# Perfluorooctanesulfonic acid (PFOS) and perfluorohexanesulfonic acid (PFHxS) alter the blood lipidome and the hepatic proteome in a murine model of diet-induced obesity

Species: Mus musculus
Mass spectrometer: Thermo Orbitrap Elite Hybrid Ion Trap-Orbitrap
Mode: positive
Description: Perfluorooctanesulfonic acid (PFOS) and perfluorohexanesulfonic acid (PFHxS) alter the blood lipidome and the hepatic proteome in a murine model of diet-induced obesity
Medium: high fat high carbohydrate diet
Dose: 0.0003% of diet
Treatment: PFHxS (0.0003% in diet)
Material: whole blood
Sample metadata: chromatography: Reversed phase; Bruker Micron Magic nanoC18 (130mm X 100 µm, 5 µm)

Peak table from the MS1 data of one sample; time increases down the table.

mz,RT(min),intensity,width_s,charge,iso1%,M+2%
687.201,7.62,6.8e2,28,-,-,-
442.827,7.62,6.8e2,12,-,-,-
645.849,7.62,6.5e2,19,-,-,-
492.052,7.65,7.4e2,19,-,-,-
389.112,7.67,6.4e2,20,-,-,-
850.251,7.76,1.9e3,33,-,-,-
759.222,7.84,7.5e2,53,-,-,-
608.210,7.84,6.5e2,34,-,-,-
430.888,7.86,1.1e4,10,1,11,90
428.891,7.86,5.6e3,10,-,-,-
452.870,7.86,2.2e3,7,-,-,-
454.867,7.86,1.6e3,11,-,-,-
450.873,7.86,1.5e3,13,-,-,-
436.879,7.86,1.1e3,11,-,-,-
375.095,7.89,9.8e2,55,-,-,-
689.158,8.01,6.4e2,29,-,-,-
663.779,8.03,7.3e2,52,-,-,-
687.201,8.03,6.5e2,53,-,-,-
708.759,8.08,8.9e2,36,-,-,-
521.848,8.12,1.1e3,12,-,-,-
430.853,8.12,8.3e2,12,-,-,-
434.883,8.23,4.0e3,7,-,-,-
436.880,8.23,7.2e2,11,-,-,-
1072.307,8.25,1.0e3,11,1,101,-
374.102,8.36,8.4e2,63,-,-,-
550.850,8.38,8.0e2,11,-,-,-
968.797,8.38,7.4e2,14,-,-,-
572.784,8.41,9.0e2,20,-,-,-
834.221,8.53,7.0e2,17,-,-,-
889.232,8.64,8.1e2,15,-,-,-
652.145,8.66,1.3e3,128,-,-,-
743.193,8.66,1.2e3,16,-,-,-
653.143,8.66,9.4e2,84,-,-,-
689.158,8.66,9.0e2,39,-,-,-
974.812,8.76,8.9e2,14,-,-,-
450.873,8.76,8.0e2,16,-,-,-
433.889,8.79,6.5e2,14,-,-,-
657.762,8.81,9.0e2,96,-,-,-
358.070,8.81,8.6e2,85,-,-,-
597.152,8.81,6.4e2,12,-,-,-
374.080,8.90,7.1e2,119,-,-,-
889.233,8.93,7.5e2,29,-,-,-
578.801,8.93,6.8e2,15,-,-,-
980.770,8.96,6.4e2,24,-,-,-
614.179,9.03,9.0e2,13,-,-,-
1037.270,9.03,7.0e2,31,-,-,-
392.288,9.09,1.2e3,50,-,-,-
624.236,9.09,7.8e2,23,-,-,-
923.755,9.16,1.0e3,107,-,-,-
374.102,9.16,1.0e3,16,-,-,-
850.751,9.16,6.8e2,7,-,-,-
447.347,9.16,6.7e2,42,-,-,-
572.845,9.19,1.2e3,81,-,-,-
1073.308,9.19,7.6e2,19,-,-,-
389.112,9.21,6.9e2,37,-,-,-
578.741,9.23,6.8e2,91,-,-,-
361.032,9.28,6.6e2,36,-,-,-
430.888,9.30,8.4e3,10,1,11,80
452.870,9.30,1.7e3,9,-,-,-
736.783,9.34,8.1e2,55,-,-,-
663.779,9.40,7.3e2,36,-,-,-
974.753,9.43,8.8e2,53,-,-,-
1059.731,9.47,8.1e2,66,-,-,-
793.737,9.47,7.7e2,42,-,-,-
508.083,9.47,7.5e2,14,-,-,-
433.889,9.47,7.1e2,22,-,-,-
799.754,9.47,6.8e2,37,-,-,-
521.848,9.53,1.0e3,38,-,-,-
708.820,9.55,1.3e3,94,1,55,-
657.822,9.55,1.3e3,61,-,-,-
793.797,9.55,1.1e3,36,-,-,-
844.795,9.55,9.0e2,47,-,-,-
872.757,9.55,6.9e2,21,-,-,-
850.251,9.55,6.8e2,36,-,-,-
430.888,9.58,9.7e3,6,1,7,-
434.882,9.58,3.6e3,12,-,-,-
452.870,9.58,2.9e3,6,-,-,-
454.867,9.58,1.8e3,12,-,-,-
452.881,9.58,1.5e3,116,-,-,-
456.864,9.58,1.4e3,15,-,-,-
1053.774,9.60,7.5e2,55,-,-,-
787.780,9.63,1.2e3,99,-,-,-
365.105,9.66,2.8e3,129,-,-,-
838.778,9.66,1.2e3,110,-,-,-
929.772,9.66,7.6e2,105,-,-,-
714.776,9.66,7.0e2,113,-,-,-
1059.790,9.66,6.5e2,62,-,-,-
974.813,9.70,8.0e2,63,-,-,-
703.807,9.72,6.7e2,80,-,-,-
566.828,9.76,1.4e3,137,-,-,-
651.805,9.79,1.4e3,115,-,-,-
618.830,9.79,8.9e2,31,-,-,-
702.803,9.81,1.5e3,94,-,-,-
923.816,9.89,1.1e3,44,-,-,-
366.109,9.92,6.4e2,21,-,-,-
572.784,9.97,6.9e2,55,-,-,-
1110.728,9.97,6.9e2,9,-,-,-
851.252,9.97,6.8e2,13,-,-,-
968.796,9.99,1.2e3,54,-,-,-
372.319,9.99,6.6e2,17,-,-,-
